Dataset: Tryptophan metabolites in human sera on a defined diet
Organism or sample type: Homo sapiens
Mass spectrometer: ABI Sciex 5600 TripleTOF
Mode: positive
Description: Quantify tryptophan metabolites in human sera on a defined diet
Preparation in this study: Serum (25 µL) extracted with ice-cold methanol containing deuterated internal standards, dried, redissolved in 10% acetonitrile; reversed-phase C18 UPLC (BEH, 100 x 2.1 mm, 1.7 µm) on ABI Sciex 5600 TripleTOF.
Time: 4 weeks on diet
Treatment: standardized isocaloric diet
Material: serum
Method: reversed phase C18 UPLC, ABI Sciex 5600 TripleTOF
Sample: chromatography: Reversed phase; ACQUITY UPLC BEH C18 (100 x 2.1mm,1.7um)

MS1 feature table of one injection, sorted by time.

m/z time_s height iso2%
174.096 391 2.0e2 -
212.904 391 2.0e2 -
351.345 391 2.0e2 -
140.001 391 1.9e2 -
179.089 391 1.8e2 -
161.028 391 1.8e2 -
281.170 391 1.8e2 -
155.018 391 1.7e2 -
172.995 391 1.7e2 -
153.144 391 1.7e2 -
83.946 391 1.5e2 -
138.993 391 1.4e2 -
133.945 391 1.4e2 -
102.021 391 1.4e2 -
160.982 391 1.3e2 -
215.996 391 1.3e2 -
93.078 391 1.3e2 -
104.017 391 1.3e2 -
98.992 391 1.2e2 -
171.098 391 1.2e2 -
241.913 391 1.2e2 -
107.095 391 1.2e2 -
91.513 391 1.1e2 -
141.997 391 9.8e1 -
144.997 391 7.2e1 -
119.967 391 6.6e1 -
87.051 393 5.5e2 -
139.090 393 9.3e1 -
82.020 393 6.5e1 -
236.195 398 5.7e2 -
391.334 398 3.4e2 -
371.148 398 2.8e2 -
125.107 398 2.1e2 -
369.395 398 1.9e2 -
383.341 398 1.8e2 -
336.172 398 1.8e2 -
207.124 398 1.4e2 -
185.111 398 1.3e2 -
169.114 398 1.3e2 -
381.330 398 1.3e2 -
